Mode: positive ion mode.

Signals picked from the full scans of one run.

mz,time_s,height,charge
546.491,986,2.9e1,-
542.555,986,2.5e1,-
495.460,986,2.2e1,-
384.349,986,1.8e1,-
712.663,986,1.7e1,-
146.981,987,4.4e1,-
832.628,987,4.0e1,-
357.262,987,3.5e1,-
601.531,987,3.3e1,-
592.572,987,6.7e1,-
634.618,987,6.3e1,-
616.568,987,5.8e1,-
554.557,987,5.3e1,-
336.325,987,4.9e1,-
112.086,987,2.5e1,-
748.527,987,1.5e1,-
636.625,988,6.9e1,-
217.105,988,2.5e1,-
544.481,988,2.2e1,-
494.469,988,2.0e1,-
506.458,988,1.8e1,-
391.288,988,1.7e1,-
489.320,988,1.5e1,-
583.590,988,2.5e1,-
341.260,988,1.7e1,-
793.550,989,5.2e1,-
644.599,989,3.8e1,-
549.498,989,3.5e1,-
667.584,989,3.3e1,-
613.541,989,3.2e1,-
789.613,989,2.6e1,-
677.657,989,1.9e1,-
355.283,989,1.3e1,-
734.753,989,1.2e1,-
622.620,989,6.3e1,-
596.594,989,5.5e1,-
788.586,989,4.0e1,-
702.679,989,3.4e1,-
313.236,989,3.3e1,-
103.957,989,2.6e1,-
612.629,989,1.8e1,-
620.602,990,6.6e1,-
636.635,990,6.0e1,-
524.513,990,4.7e1,-
528.545,990,2.0e1,-
335.275,990,1.3e1,-
129.991,990,1.3e1,-
578.557,990,5.8e1,-
744.582,990,4.9e1,-
749.526,990,4.5e1,-
548.503,990,4.2e1,-
628.562,990,3.5e1,-
575.532,990,2.7e1,-
445.326,990,2.5e1,-
650.640,991,5.5e1,-
662.647,991,4.0e1,-
663.639,991,2.9e1,-
542.569,991,2.5e1,-
648.621,991,4.7e1,-
660.636,991,4.2e1,-
572.485,991,3.4e1,-
537.510,991,3.3e1,-
627.547,991,2.9e1,-
646.615,992,6.7e1,-
576.550,992,4.3e1,-
676.629,992,4.1e1,-
401.277,992,3.2e1,-
586.533,992,2.7e1,-
380.333,992,1.9e1,-
171.152,992,1.1e1,-
694.662,992,3.5e1,-
510.485,992,3.5e1,-
589.542,992,3.2e1,-
102.085,992,1.9e1,-
512.415,992,1.6e1,-
630.582,993,5.0e1,-
524.506,993,4.6e1,-
637.605,993,3.5e1,-
112.086,993,2.2e1,-
658.617,993,2.9e1,-
692.701,993,2.6e1,-
313.231,993,2.6e1,-
509.464,993,2.3e1,-
336.320,993,1.9e1,-
710.633,994,1.9e1,-
716.704,994,1.5e1,-
644.586,994,4.3e1,-
539.525,994,2.9e1,-
673.623,994,2.6e1,-
523.492,994,2.4e1,-
607.591,995,5.4e1,-
664.650,995,4.6e1,-
554.549,995,4.3e1,-
549.498,995,2.7e1,-
622.607,995,6.6e1,-
616.560,995,6.1e1,-
621.589,995,4.5e1,-
638.651,995,3.9e1,-
575.510,995,3.0e1,-
705.673,995,1.6e1,-
338.340,996,5.5e1,-
700.646,996,3.1e1,-
715.668,996,2.3e1,-
632.591,996,6.7e1,-
619.588,996,4.8e1,-
576.541,996,4.6e1,-
565.545,996,4.3e1,-
357.265,996,4.2e1,-
548.502,996,3.8e1,-
702.664,996,3.3e1,-
510.487,996,3.1e1,-
651.640,996,2.7e1,-
508.470,996,2.2e1,-
545.466,996,2.0e1,-
538.526,997,5.2e1,-
577.385,997,1.5e1,-
105.954,997,1.1e1,-
674.630,998,3.7e1,-
584.596,998,2.9e1,-
583.596,998,2.6e1,-
658.610,998,4.3e1,-
610.617,999,5.5e1,-
676.670,999,4.2e1,-
567.558,999,3.9e1,-
635.629,999,3.3e1,-
645.600,999,3.1e1,-
556.583,999,2.0e1,-
509.467,999,1.5e1,-
518.463,999,1.5e1,-
636.621,999,6.1e1,-
648.622,999,5.8e1,-
561.504,999,3.2e1,-
691.671,999,3.0e1,-
559.499,999,2.6e1,-
547.493,999,2.1e1,-
273.177,999,1.3e1,-
568.573,1000,5.4e1,-
524.484,1000,4.7e1,-
641.565,1000,2.5e1,-
542.566,1000,2.5e1,-
557.452,1000,2.2e1,-
102.126,1000,4.1e1,-
670.599,1000,3.0e1,-
602.555,1001,5.1e1,-
554.563,1001,4.6e1,-
603.543,1001,3.2e1,-
637.648,1001,3.2e1,-
441.348,1001,2.8e1,-
399.297,1001,2.6e1,-
705.502,1001,2.1e1,-
583.498,1001,2.0e1,-
494.455,1001,1.9e1,-
672.633,1001,3.9e1,-
598.610,1001,1.9e1,-
136.023,1001,1.6e1,-
583.599,1002,3.0e1,-
532.475,1002,2.4e1,-
506.458,1002,2.0e1,-
685.436,1002,1.5e1,-
167.032,1002,6.7e1,-
607.584,1002,4.7e1,-
338.342,1002,4.7e1,-
577.538,1002,4.0e1,-
631.577,1002,3.2e1,-
487.365,1002,2.0e1,-
355.287,1002,1.7e1,-
415.278,1003,5.5e1,-
182.189,1003,4.5e1,-
562.523,1003,3.8e1,-
524.512,1003,3.7e1,-
113.133,1003,1.8e1,-
486.496,1003,1.1e1,-
522.498,1003,3.1e1,-
657.608,1003,2.7e1,-
662.646,1004,4.7e1,-
591.553,1004,4.4e1,-
542.553,1004,2.6e1,-
718.697,1004,2.3e1,-
112.085,1004,2.1e1,-
686.633,1004,4.9e1,-
508.472,1004,3.5e1,-
643.587,1004,2.8e1,-
569.463,1004,1.5e1,-
578.558,1005,6.3e1,-
610.184,1005,6.1e1,-
593.567,1005,5.3e1,-
624.626,1005,4.8e1,-
621.577,1005,4.7e1,-
660.640,1005,4.3e1,-
535.497,1005,3.2e1,-
563.527,1005,3.1e1,-
763.510,1005,2.8e1,-
359.233,1005,1.2e1,-
611.171,1005,4.5e1,1
536.511,1005,4.3e1,-
666.642,1005,3.9e1,-
313.236,1005,3.1e1,-
520.474,1005,3.0e1,-
624.198,1005,2.7e1,-
553.542,1005,2.7e1,-
494.459,1005,2.4e1,-
714.648,1005,2.3e1,-
555.448,1005,2.0e1,-
327.245,1005,2.0e1,-
584.614,1005,1.7e1,-
519.463,1005,1.7e1,-
570.576,1005,1.6e1,-
622.606,1006,7.0e1,-
394.311,1006,5.4e1,-
617.567,1006,3.8e1,-
647.605,1006,3.7e1,-
624.188,1006,3.1e1,-
627.555,1006,2.7e1,-
682.660,1006,2.7e1,-
708.494,1006,2.5e1,-
501.394,1006,1.5e1,-
560.506,1006,3.3e1,-
506.470,1006,2.0e1,-
112.013,1006,1.3e1,-
572.507,1007,3.4e1,-
642.589,1007,2.8e1,-
670.614,1007,2.7e1,-
484.395,1007,2.0e1,-
527.422,1007,1.7e1,-
636.637,1007,6.2e1,-
646.609,1007,4.9e1,-
621.599,1007,4.9e1,-
589.533,1007,3.9e1,-
401.288,1007,3.9e1,-
626.646,1007,3.6e1,-
548.512,1008,3.9e1,-
647.613,1008,3.7e1,-
112.091,1008,1.6e1,-
338.344,1008,5.3e1,-
589.525,1008,4.4e1,-
615.540,1008,3.9e1,-
564.542,1009,6.0e1,-
562.522,1009,4.7e1,-
605.574,1009,4.6e1,-
102.129,1009,4.1e1,-
639.624,1009,3.6e1,-
217.104,1009,3.3e1,-
512.503,1009,3.1e1,-
694.682,1009,2.9e1,-
544.473,1009,2.7e1,-
261.138,1009,1.8e1,-
604.579,1009,6.7e1,-
582.584,1009,6.0e1,-
630.580,1009,5.1e1,-
313.233,1009,3.1e1,-
443.328,1009,2.7e1,-
734.721,1009,1.4e1,-
594.588,1010,6.9e1,-
634.613,1010,6.6e1,-
596.595,1010,6.2e1,-
622.620,1010,6.1e1,-
648.629,1010,5.6e1,-
631.589,1010,4.5e1,-
595.583,1010,4.2e1,-
563.516,1010,3.9e1,-
684.629,1010,2.9e1,1
556.566,1010,2.4e1,-
552.535,1010,5.5e1,-
581.572,1010,4.2e1,-
551.529,1010,3.7e1,-
702.658,1010,2.8e1,-
689.669,1010,2.6e1,-
751.509,1010,2.2e1,-
628.572,1011,3.8e1,-
672.627,1011,3.6e1,-
587.520,1011,2.8e1,-
415.292,1011,2.7e1,-
679.658,1011,2.4e1,-
640.562,1011,2.2e1,-
538.523,1011,6.1e1,-
182.192,1011,5.6e1,-
554.557,1011,4.3e1,-
633.600,1011,4.1e1,-
357.259,1011,3.9e1,-
643.576,1011,3.5e1,-
445.308,1011,2.7e1,-
681.643,1011,2.2e1,-
485.365,1011,1.5e1,-
406.327,1012,5.6e1,-
619.586,1012,5.4e1,-
658.610,1012,5.0e1,-
631.574,1012,4.1e1,-
629.560,1012,3.2e1,-
586.524,1012,3.1e1,-
265.961,1012,1.3e1,-
622.613,1012,6.7e1,-
610.620,1012,4.1e1,-
540.539,1012,4.0e1,-
575.517,1012,3.6e1,-
533.460,1012,2.7e1,-
619.424,1012,2.5e1,-
261.130,1012,2.2e1,-
569.577,1012,1.8e1,-
588.530,1013,4.2e1,-
673.607,1013,3.3e1,-
103.957,1013,2.8e1,-
514.536,1013,2.3e1,-
102.086,1013,2.2e1,-
592.568,1013,6.8e1,-
632.601,1013,6.2e1,-
564.536,1013,5.5e1,-
616.558,1013,5.0e1,-
635.600,1013,4.1e1,-
751.518,1013,3.1e1,-
520.472,1013,2.7e1,-
691.484,1013,2.1e1,-
719.676,1013,1.8e1,-
664.651,1014,5.5e1,-
581.565,1014,4.2e1,-
679.675,1014,2.6e1,-
443.336,1014,2.6e1,-
380.327,1014,2.1e1,-
795.545,1014,1.8e1,-
607.583,1014,5.2e1,-
550.520,1015,5.4e1,-
554.554,1015,5.0e1,-
553.551,1015,3.6e1,-
582.584,1015,6.0e1,-
566.553,1015,5.8e1,-
552.546,1015,5.2e1,-
624.621,1015,5.2e1,-
182.188,1015,4.8e1,-
523.493,1015,2.3e1,-
111.020,1015,1.6e1,-
676.657,1016,4.5e1,-
650.635,1016,5.4e1,-
445.315,1016,3.7e1,-
512.514,1016,3.5e1,-
518.453,1016,2.8e1,-
529.418,1016,2.8e1,-
705.523,1016,2.7e1,-
538.160,1016,2.5e1,-
762.660,1016,2.1e1,-
124.086,1016,1.3e1,-
536.160,1017,6.6e1,-
648.631,1017,6.4e1,-
568.575,1017,5.2e1,-
605.559,1017,5.2e1,-
644.603,1017,4.9e1,-
633.585,1017,4.7e1,-
565.546,1017,4.6e1,-
540.535,1017,4.3e1,-
537.164,1017,4.2e1,-
704.696,1017,4.2e1,-
357.256,1017,3.9e1,-
577.538,1017,3.8e1,-
546.490,1017,2.3e1,-
571.483,1017,2.3e1,-
577.403,1017,1.8e1,-
709.484,1017,1.2e1,-
646.612,1017,6.2e1,-
618.578,1017,5.4e1,-
524.501,1017,4.1e1,-
534.485,1017,3.5e1,-
628.579,1017,3.5e1,-
575.516,1017,3.0e1,-
429.304,1017,3.0e1,-
700.643,1017,2.6e1,-
149.020,1017,2.1e1,-
616.573,1018,5.0e1,-
182.188,1018,4.8e1,-
635.612,1018,4.7e1,-
549.501,1018,4.5e1,-
579.558,1018,4.4e1,-
651.668,1018,3.6e1,-
563.523,1018,3.6e1,-
617.567,1018,3.3e1,-
506.461,1018,1.8e1,-
408.360,1018,1.7e1,-
604.566,1018,6.2e1,-
564.542,1018,5.9e1,-
660.621,1019,4.9e1,-
393.303,1019,4.0e1,-
574.526,1019,3.6e1,-
525.502,1019,2.3e1,-
542.550,1019,2.0e1,-
692.677,1019,4.1e1,-
690.688,1019,4.1e1,-
560.504,1019,3.6e1,-
602.554,1019,3.6e1,-
535.492,1019,3.4e1,-
669.584,1019,3.1e1,-
714.667,1019,2.6e1,-
598.615,1019,2.3e1,-
728.697,1019,1.8e1,-
112.086,1019,1.8e1,-
590.560,1020,5.6e1,-
562.529,1020,5.0e1,-
561.503,1020,3.7e1,-
587.514,1020,3.1e1,-
558.498,1020,1.9e1,-
573.490,1021,3.4e1,-
681.640,1021,3.3e1,-
704.206,1021,1.7e1,-
616.562,1021,5.2e1,-
